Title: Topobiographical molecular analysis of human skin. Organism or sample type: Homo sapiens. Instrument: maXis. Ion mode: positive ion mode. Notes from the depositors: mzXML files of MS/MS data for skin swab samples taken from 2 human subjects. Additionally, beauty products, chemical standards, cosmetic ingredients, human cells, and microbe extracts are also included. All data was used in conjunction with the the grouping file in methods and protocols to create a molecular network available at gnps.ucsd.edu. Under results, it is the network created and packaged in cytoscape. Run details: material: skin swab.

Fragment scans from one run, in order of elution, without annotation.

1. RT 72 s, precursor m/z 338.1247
299.3042 100 / 257.2440 63 / 207.1796 100 / 203.9983 78 / 196.0023 63 / 149.0951 69 / 101.0590 63

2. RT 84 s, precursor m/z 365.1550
345.0718 53 / 341.2306 53 / 335.7585 100 / 323.0217 58 / 285.2844 36 / 248.0203 53 / 203.0737 56

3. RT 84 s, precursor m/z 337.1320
335.2166 42 / 290.1132 100 / 280.0230 67 / 213.0528 58 / 203.0652 58 / 183.1009 61 / 177.9932 67 / 154.9288 64 / 118.9457 64 / 105.0347 76

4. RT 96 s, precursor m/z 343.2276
318.1484 5 / 305.2426 5 / 285.1330 6 / 270.0756 7 / 265.1385 5 / 244.9925 5 / 203.0000 6 / 184.1005 12 / 183.0991 100 / 181.0848 16 / 168.0900 6 / 164.9294 6 / 164.0777 8 / 163.0760 38 / 144.1051 5 / 133.0832 5 / 106.0355 5 / 105.0317 12

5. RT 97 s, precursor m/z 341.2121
339.3454 7 / 339.0999 6 / 338.3354 8 / 275.2626 8 / 223.0724 8 / 209.0382 9 / 184.1024 12 / 183.1600 9 / 183.0990 100 / 183.0551 9 / 181.0821 55 / 164.0776 8 / 163.0736 59 / 105.0326 36 / 97.1012 7

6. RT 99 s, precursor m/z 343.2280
326.0157 5 / 325.2013 6 / 303.1203 5 / 262.9706 5 / 245.0079 5 / 229.2673 5 / 199.0703 6 / 185.0185 5 / 184.1013 9 / 183.9438 5 / 183.0975 100 / 181.0840 15 / 169.1251 6 / 164.0790 11 / 163.0746 48 / 129.0251 5 / 126.0948 5 / 105.0318 26

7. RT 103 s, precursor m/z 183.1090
181.0827 60 / 165.1260 36 / 165.0890 100 / 164.0802 34 / 153.0513 28 / 147.0315 39 / 143.1187 30 / 141.9564 52 / 140.9483 28 / 135.0792 36 / 125.0611 37 / 123.0461 33 / 122.1040 30 / 122.0644 31 / 107.0904 39 / 105.0347 31 / 97.9645 48 / 95.0551 30

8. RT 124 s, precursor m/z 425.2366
420.1784 7 / 403.0388 9 / 292.0894 21 / 291.0854 100 / 245.0703 8 / 225.1086 34 / 224.0990 14 / 223.0920 45 / 206.9537 7 / 189.0564 7 / 165.0551 13 / 161.0601 10 / 157.0643 7 / 143.0460 7 / 140.0460 7 / 139.0381 56 / 123.0448 43 / 119.0498 10

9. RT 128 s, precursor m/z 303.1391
300.1475 6 / 273.1052 9 / 266.2533 6 / 258.0674 5 / 251.1328 7 / 246.9225 5 / 241.0840 12 / 177.0607 6 / 171.1063 6 / 155.1243 6 / 151.0400 9 / 141.0687 6 / 138.0628 14 / 137.0593 100 / 122.0369 10 / 114.1000 5 / 107.0513 5 / 94.0414 5

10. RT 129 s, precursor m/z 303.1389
293.9012 8 / 273.1103 16 / 234.0971 9 / 229.0597 6 / 227.1410 7 / 226.0576 7 / 222.0431 7 / 169.0632 11 / 159.1191 6 / 153.0671 9 / 152.0600 9 / 151.0411 6 / 149.0611 7 / 137.0587 100 / 136.9875 9 / 122.0341 34 / 107.0478 10 / 94.0394 11

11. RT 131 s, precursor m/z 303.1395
285.1116 6 / 273.1123 7 / 265.1418 6 / 253.0951 5 / 221.1257 5 / 181.0634 7 / 165.0698 4 / 159.0013 4 / 153.0658 6 / 152.0633 6 / 141.0742 4 / 138.0621 9 / 137.0598 100 / 123.0388 4 / 122.0368 14 / 113.0576 4 / 107.0470 4 / 94.0410 9

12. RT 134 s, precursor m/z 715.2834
564.1277 11 / 482.8945 9 / 395.1326 17 / 383.0780 9 / 371.1140 8 / 370.1181 26 / 369.1163 100 / 367.1108 11 / 365.1338 26 / 348.1294 8 / 347.1249 8 / 297.8445 9 / 261.0016 9 / 254.9821 11 / 215.0776 11 / 185.0820 8 / 167.0607 9 / 153.0598 10

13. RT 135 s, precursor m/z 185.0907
183.1041 4 / 170.0580 9 / 155.0660 4 / 154.0614 59 / 153.0544 100 / 142.0623 4 / 141.9566 4 / 139.0375 11 / 126.0615 4 / 125.0606 12 / 123.0806 5 / 123.0428 4 / 121.0496 4 / 111.0454 6 / 110.0360 13 / 109.0300 5 / 99.0425 4 / 95.0128 4

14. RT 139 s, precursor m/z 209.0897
207.1770 40 / 196.0694 51 / 194.0575 100 / 191.1426 33 / 181.0821 25 / 181.0515 37 / 178.0597 33 / 177.0583 37 / 175.1087 35 / 169.1228 39 / 149.0904 39 / 95.0474 42

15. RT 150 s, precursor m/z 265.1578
249.1143 55 / 247.1294 53 / 229.1200 63 / 229.0681 30 / 228.0768 31 / 211.1122 56 / 206.0679 30 / 205.1259 35 / 201.1272 37 / 193.0846 100 / 175.0745 66 / 173.1296 38 / 169.1010 35 / 159.0781 39 / 157.0600 44 / 128.0582 37 / 119.0867 29 / 111.0435 61

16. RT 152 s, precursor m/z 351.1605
349.1624 73 / 349.1350 100 / 333.1840 85 / 331.2055 81 / 324.1410 92 / 305.0931 100 / 291.1909 73 / 285.2135 81 / 270.0493 85 / 251.9968 96 / 246.1857 85 / 212.1396 81 / 190.0855 73 / 182.0665 85 / 171.0855 77 / 143.9953 88 / 137.0302 96 / 109.0621 73

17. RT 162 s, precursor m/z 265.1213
250.1207 10 / 249.1119 100 / 231.0990 6 / 221.1148 10 / 219.0973 6 / 207.0984 16 / 205.0839 8 / 203.0710 7 / 189.0957 5 / 171.0444 10 / 162.1040 7 / 155.0592 8 / 144.0544 8 / 141.0698 15 / 128.0616 11 / 116.0621 13 / 115.0541 9 / 91.0546 7

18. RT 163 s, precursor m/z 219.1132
201.0915 47 / 191.1069 28 / 191.0652 16 / 189.0923 100 / 186.0677 14 / 174.0694 32 / 173.0657 15 / 170.0701 15 / 169.0617 26 / 163.0735 17 / 160.0835 14 / 160.0508 15 / 159.0793 38 / 158.0724 16 / 157.0647 23 / 144.0590 22 / 129.0717 24 / 116.0599 14

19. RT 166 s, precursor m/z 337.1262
335.1920 52 / 335.1337 100 / 305.0975 77 / 296.8980 61 / 289.0440 61 / 279.1222 65 / 253.0743 61 / 243.1475 61 / 195.9828 61 / 195.0988 71 / 181.0887 61 / 122.1040 84 / 119.0802 61 / 118.0757 74

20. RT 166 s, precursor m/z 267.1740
265.1463 100 / 265.1043 28 / 261.0656 33 / 249.1119 46 / 236.0664 29 / 217.0647 32 / 210.0138 32 / 209.0784 26 / 205.1202 33 / 188.1144 35 / 181.9968 26 / 180.0228 39 / 179.1090 26 / 155.0526 31 / 152.1083 31 / 133.1291 35 / 110.0506 29 / 109.1037 35

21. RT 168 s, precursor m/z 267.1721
265.1410 100 / 265.1013 46 / 249.1472 33 / 249.1145 39 / 221.8979 25 / 221.0783 22 / 210.0527 23 / 196.1693 21 / 177.1030 26 / 172.0881 24 / 167.1016 23 / 158.9686 21 / 151.1056 23 / 141.0895 30 / 125.0611 22 / 115.0555 26 / 109.0992 39 / 107.0862 21

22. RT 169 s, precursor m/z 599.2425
457.6525 41 / 417.1637 38 / 407.1620 36 / 405.1927 59 / 343.1060 34 / 338.1129 34 / 327.0648 43 / 323.1573 34 / 285.1060 34 / 249.1064 34 / 226.0755 41 / 219.0683 43 / 205.0446 100 / 193.0878 34 / 180.0734 36 / 175.0768 36 / 167.0708 45 / 132.0553 38

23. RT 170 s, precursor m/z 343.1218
341.1960 3 / 326.0995 6 / 325.0920 20 / 265.0576 3 / 199.0588 12 / 182.0536 10 / 181.0496 100 / 171.0673 5 / 164.0802 4 / 163.0749 11 / 153.0907 3 / 153.0563 4 / 140.0444 4 / 138.0308 3 / 123.0099 3 / 110.0352 4 / 105.0333 3 / 97.0271 3

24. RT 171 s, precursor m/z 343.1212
341.1896 4 / 326.0988 5 / 325.0912 23 / 267.1009 3 / 199.0597 11 / 182.0536 14 / 181.0501 100 / 163.0746 15 / 155.0719 4 / 153.0540 5 / 140.0420 3 / 127.0399 4 / 125.0234 3 / 123.0089 3 / 110.0369 4 / 108.0197 5 / 105.0322 8 / 97.0327 4

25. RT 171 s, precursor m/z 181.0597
171.0660 47 / 160.9880 39 / 153.0547 100 / 143.0879 34 / 142.0315 34 / 141.0948 36 / 138.0321 32 / 137.0248 34 / 135.0769 36 / 123.0285 47 / 123.0043 58 / 118.0627 32 / 109.0274 37 / 107.0822 37 / 107.0194 36 / 105.0307 36 / 95.0144 41

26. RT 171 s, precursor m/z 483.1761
343.1025 20 / 325.0876 6 / 301.0866 6 / 283.0822 6 / 279.0625 5 / 249.0745 9 / 241.0731 6 / 231.0702 6 / 207.0710 6 / 199.0583 10 / 191.0847 8 / 182.0538 14 / 181.0494 100 / 169.0485 10 / 153.0568 13 / 151.0369 17 / 140.0482 6 / 125.0222 8

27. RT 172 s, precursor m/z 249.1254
233.0799 78 / 231.1020 46 / 230.1956 41 / 221.0577 42 / 219.1006 47 / 205.0799 53 / 204.0778 66 / 185.0971 41 / 161.0637 46 / 159.0790 54 / 149.0975 42 / 145.0620 58 / 141.0702 100 / 140.9814 42 / 129.0686 100 / 128.0602 39 / 115.0555 83 / 91.0527 42

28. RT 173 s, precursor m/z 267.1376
265.1412 24 / 250.1147 26 / 249.1128 100 / 198.0675 17 / 191.1149 9 / 189.0919 17 / 187.0750 13 / 171.0437 10 / 161.0738 10 / 161.0561 9 / 159.0833 10 / 147.0749 10 / 145.0649 13 / 141.0632 11 / 130.0775 9 / 129.0740 14 / 118.0800 9 / 117.0716 9

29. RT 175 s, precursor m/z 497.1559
495.1828 16 / 442.8079 9 / 343.1410 9 / 343.1008 33 / 329.1031 12 / 325.0947 33 / 268.1577 14 / 267.1579 20 / 199.0616 23 / 182.0562 17 / 181.0492 100 / 152.0449 9 / 151.0386 11 / 142.0527 14 / 140.0424 13 / 138.0296 12 / 125.0589 12 / 108.0203 9

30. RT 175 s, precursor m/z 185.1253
183.1004 51 / 160.0760 100 / 151.0704 45 / 149.0937 30 / 149.0635 47 / 141.0168 40 / 140.0481 66 / 139.1109 72 / 133.0625 43 / 128.9506 83 / 126.9536 40 / 123.1238 47 / 123.0438 47 / 118.9435 43 / 115.0044 40 / 111.0812 49 / 95.0860 53

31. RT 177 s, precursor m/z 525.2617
345.1711 24 / 343.1006 10 / 328.1616 16 / 327.1586 94 / 296.1348 11 / 295.1319 18 / 181.0506 31 / 177.0937 10 / 174.0697 10 / 163.0752 13 / 151.0779 12 / 143.0855 12 / 138.0620 10 / 137.0600 100 / 135.0788 11 / 133.0641 20 / 122.0364 19 / 109.0663 14

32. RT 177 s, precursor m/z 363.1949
327.1645 21 / 295.1322 24 / 282.0944 24 / 203.1095 11 / 189.0864 14 / 183.0363 12 / 177.0873 13 / 167.0719 14 / 163.0746 49 / 151.0762 22 / 147.0779 13 / 138.0603 19 / 137.0594 100 / 133.0643 16 / 122.0348 18 / 121.0633 17 / 103.0556 14 / 94.0428 17

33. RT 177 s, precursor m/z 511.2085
459.2747 9 / 434.1779 9 / 432.1627 9 / 363.1596 10 / 351.1748 8 / 347.6508 9 / 343.1004 17 / 325.0940 11 / 278.1083 8 / 268.1622 35 / 267.1556 100 / 259.0998 9 / 233.1066 9 / 211.1043 12 / 199.0588 17 / 181.0502 66 / 140.0444 8 / 138.9703 8

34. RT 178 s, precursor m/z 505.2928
374.2194 7 / 373.2251 15 / 347.1859 5 / 332.1467 6 / 267.1553 7 / 213.1734 10 / 213.0845 5 / 212.1733 24 / 211.1681 100 / 194.1643 5 / 193.1562 23 / 175.1495 9 / 135.1172 15 / 124.1157 6 / 119.0865 17 / 109.1019 13 / 98.9712 6 / 95.0854 12

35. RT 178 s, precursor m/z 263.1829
261.1209 11 / 245.1386 100 / 237.0957 7 / 235.0609 17 / 232.0394 7 / 229.1348 8 / 228.1324 9 / 227.1639 29 / 227.1271 95 / 189.1087 18 / 183.1045 12 / 182.1057 56 / 171.1009 26 / 163.0257 8 / 154.0810 7 / 108.0884 7 / 107.0841 7 / 97.1012 17

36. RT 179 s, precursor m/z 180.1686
165.0544 8 / 164.1377 16 / 163.1329 88 / 161.0597 41 / 154.0715 7 / 147.0446 51 / 146.0344 6 / 145.0157 10 / 133.0605 7 / 128.0588 7 / 126.0423 11 / 119.0496 16 / 115.0561 7 / 108.0735 8 / 107.0695 100 / 103.0553 6 / 101.0961 19 / 97.9682 7

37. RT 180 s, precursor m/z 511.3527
509.2169 4 / 346.1026 6 / 343.1021 5 / 339.0924 5 / 325.0927 6 / 319.1169 4 / 285.1353 5 / 272.1048 5 / 268.1595 18 / 267.1568 100 / 261.1103 5 / 255.1023 4 / 254.0491 5 / 211.0578 4 / 181.0500 20 / 161.1013 6 / 151.0401 7 / 139.0404 4

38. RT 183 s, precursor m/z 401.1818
384.1520 25 / 383.1476 100 / 371.1433 24 / 352.1309 29 / 351.1219 43 / 339.1276 28 / 331.1163 45 / 330.1090 45 / 323.1306 27 / 269.0788 23 / 248.0849 21 / 247.0944 54 / 234.0691 27 / 220.0942 25 / 219.0788 32 / 217.0863 71 / 205.0849 40 / 167.0697 48

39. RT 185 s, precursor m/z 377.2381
375.1895 3 / 341.1791 4 / 257.0982 4 / 248.1399 22 / 235.0746 3 / 207.0652 3 / 195.1202 3 / 190.1132 5 / 189.1125 81 / 172.1064 6 / 171.1015 100 / 151.0704 6 / 150.0670 5 / 135.0818 4 / 125.0959 21 / 121.0626 3 / 107.0854 8 / 99.0405 3

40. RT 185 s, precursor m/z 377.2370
248.1378 12 / 221.1165 7 / 212.1722 9 / 211.1720 8 / 190.1169 7 / 189.1113 92 / 186.1208 8 / 185.1152 6 / 182.0638 6 / 179.0719 11 / 172.1013 11 / 171.1022 100 / 125.0979 15 / 123.0416 5 / 110.1027 5 / 109.0995 5 / 107.0862 7 / 97.1000 8

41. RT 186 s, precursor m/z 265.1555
263.0748 49 / 249.1895 32 / 249.1512 55 / 249.1126 48 / 231.1431 44 / 229.1460 32 / 227.0594 32 / 223.1049 33 / 217.0833 34 / 210.1232 38 / 209.1151 100 / 197.1144 37 / 158.0775 32 / 145.0972 32 / 137.1015 33 / 129.0319 33 / 121.0998 40 / 115.0544 71

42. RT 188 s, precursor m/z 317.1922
296.1207 8 / 282.1529 8 / 281.1547 24 / 223.1346 6 / 220.1087 17 / 189.1136 7 / 188.1093 8 / 187.1115 21 / 183.1422 7 / 167.0296 6 / 151.0825 8 / 149.0593 53 / 147.0827 15 / 134.0656 10 / 133.0636 30 / 109.1016 6 / 108.0525 11 / 107.0486 100

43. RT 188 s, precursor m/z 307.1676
305.2946 27 / 305.1393 100 / 273.1620 29 / 266.1008 47 / 265.0978 40 / 247.0845 51 / 237.1098 24 / 229.1441 21 / 223.9580 33 / 211.0926 30 / 205.0787 37 / 192.0587 29 / 177.0527 30 / 147.0748 29 / 143.8927 30 / 139.1109 29 / 107.0903 29

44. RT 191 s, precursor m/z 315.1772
214.1190 6 / 209.0811 6 / 203.1007 5 / 191.1062 14 / 171.9994 6 / 170.0753 5 / 151.0402 6 / 149.0600 28 / 134.0685 6 / 134.0458 8 / 133.0654 68 / 127.0947 6 / 108.0520 18 / 107.0491 100 / 106.0354 6 / 105.0690 10 / 105.0342 9 / 103.0533 5

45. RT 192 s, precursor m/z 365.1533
363.1764 76 / 309.1731 50 / 273.1619 46 / 249.1431 82 / 248.1381 100 / 248.1109 46 / 232.0603 38 / 229.0776 38 / 219.1021 42 / 167.0686 42 / 150.0676 52 / 145.0971 44 / 129.0544 40 / 123.0415 38

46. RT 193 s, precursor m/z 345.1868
327.1571 13 / 295.1310 16 / 263.1100 11 / 199.0620 11 / 189.0886 18 / 185.1157 12 / 181.0497 18 / 163.0757 100 / 161.0598 10 / 155.0679 10 / 151.0763 17 / 147.0821 11 / 145.0674 15 / 138.0623 24 / 137.0596 75 / 133.0649 40 / 122.0341 10 / 105.0324 14

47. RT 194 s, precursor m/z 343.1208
341.1864 9 / 327.1658 12 / 325.0909 17 / 309.2091 13 / 295.1331 10 / 263.1053 11 / 199.0601 19 / 182.0515 22 / 181.0486 58 / 164.0816 20 / 163.0755 100 / 153.0527 9 / 137.0602 45 / 133.0624 30 / 107.0492 8 / 106.0416 8 / 105.0322 24 / 95.0472 9

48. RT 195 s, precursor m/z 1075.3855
732.1647 4 / 552.1608 7 / 550.1630 23 / 549.1585 100 / 549.0661 4 / 547.2275 4 / 546.2094 6 / 529.1982 5 / 528.1735 8 / 527.1782 8 / 463.2369 4 / 415.2776 4 / 343.1056 5 / 323.1216 4 / 221.0428 4 / 181.0507 10 / 167.0707 4 / 155.0723 4

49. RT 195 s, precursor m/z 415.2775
387.1264 6 / 383.3110 5 / 312.2291 5 / 284.1568 4 / 256.1572 5 / 238.0529 5 / 234.0821 23 / 233.0790 100 / 212.9860 5 / 205.1286 5 / 167.0683 10 / 147.1231 6 / 139.0054 5 / 133.0854 4 / 130.0411 4 / 123.0448 4 / 117.0689 5 / 97.0581 4

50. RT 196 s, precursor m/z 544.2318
345.1077 10 / 344.1055 11 / 343.1019 19 / 337.1045 38 / 333.1696 9 / 325.0857 7 / 283.0788 8 / 235.0594 6 / 233.0823 9 / 199.0583 13 / 185.0797 21 / 182.0530 19 / 181.0495 100 / 169.0864 6 / 153.0555 9 / 123.0461 6 / 123.0086 7 / 108.0885 7

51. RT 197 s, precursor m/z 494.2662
494.2671 10 / 313.0929 42 / 297.1482 36 / 295.0808 33 / 280.1406 11 / 279.1362 24 / 275.0931 12 / 253.0820 13 / 251.1014 12 / 245.0983 10 / 237.0885 11 / 194.0726 10 / 185.0808 48 / 169.0503 23 / 154.0652 11 / 153.0531 11 / 151.0400 100 / 125.0587 20

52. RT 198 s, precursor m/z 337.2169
335.1820 73 / 276.0844 91 / 254.2585 95 / 155.1058 73 / 145.0487 100 / 137.0550 91 / 111.0393 100

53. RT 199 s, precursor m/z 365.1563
363.2351 49 / 363.1834 96 / 329.1932 39 / 313.1854 43 / 309.2082 67 / 261.0623 49 / 255.1120 43 / 251.1229 100 / 239.1186 51 / 207.1481 37 / 201.0980 45 / 197.1172 39 / 185.1105 37 / 175.0742 43 / 167.0194 45 / 163.1367 41 / 135.1115 51 / 135.0745 37

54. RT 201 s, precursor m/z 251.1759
249.1443 100 / 249.1064 81 / 232.0798 75 / 228.1039 83 / 209.0669 86 / 173.1357 67 / 168.0204 58 / 167.0991 56 / 160.0560 56 / 157.0967 56 / 144.9943 69 / 143.0735 64 / 133.1061 61 / 129.0704 78 / 125.0567 56 / 121.0999 56 / 117.0345 58 / 97.9947 56

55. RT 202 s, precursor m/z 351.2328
349.1991 100 / 349.1590 97 / 334.2518 64 / 332.1941 58 / 319.0888 58 / 305.1696 67 / 295.1574 64 / 269.1516 58 / 235.0908 88 / 233.1550 58 / 195.1265 58 / 184.0922 70 / 179.1010 61 / 175.8933 76 / 165.9240 70 / 158.9611 76 / 145.0445 64 / 131.0338 70

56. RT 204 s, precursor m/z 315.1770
297.1488 18 / 280.1409 28 / 279.1372 100 / 261.1264 5 / 250.0941 6 / 241.0866 11 / 237.0921 12 / 232.0845 5 / 225.0922 15 / 212.0748 8 / 211.0747 30 / 161.0936 10 / 155.0862 6 / 150.0619 5 / 149.0595 20 / 129.0703 5 / 115.0556 8 / 105.0336 15

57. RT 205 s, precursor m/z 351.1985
349.1662 43 / 334.2553 40 / 333.2010 39 / 307.1427 72 / 289.1372 50 / 285.1932 35 / 275.1239 32 / 271.1211 51 / 259.1703 37 / 255.1373 37 / 253.0108 32 / 250.1004 36 / 235.0962 100 / 194.0835 32 / 190.0991 31 / 173.0452 69 / 129.0906 36 / 109.9984 32

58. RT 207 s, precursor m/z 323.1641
321.1618 66 / 321.1231 32 / 303.0779 82 / 285.2768 100 / 279.0852 39 / 271.1578 38 / 249.1422 32 / 230.0927 68 / 229.0856 59 / 226.0932 42 / 223.0903 45 / 221.1106 47 / 221.0279 36 / 220.0801 35 / 203.0677 35 / 187.1147 36 / 150.0505 31 / 141.0242 35

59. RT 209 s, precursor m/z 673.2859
653.3833 10 / 472.3139 8 / 445.1327 9 / 421.1780 9 / 344.1024 11 / 343.1024 41 / 333.1766 9 / 332.1553 10 / 331.1529 26 / 325.0873 8 / 313.0911 10 / 285.1127 8 / 199.0603 17 / 182.0510 29 / 181.0492 100 / 153.0535 14 / 151.0382 12 / 131.0861 14

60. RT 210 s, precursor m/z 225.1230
223.0939 100 / 209.1544 6 / 194.0532 6 / 191.1353 7 / 189.0973 6 / 183.0578 6 / 181.9512 6 / 179.1037 6 / 153.0946 6 / 147.0870 6 / 141.9604 6 / 127.0743 10 / 121.1042 6 / 119.0910 6 / 109.1008 10 / 109.0289 9 / 99.0438 8 / 91.0527 8
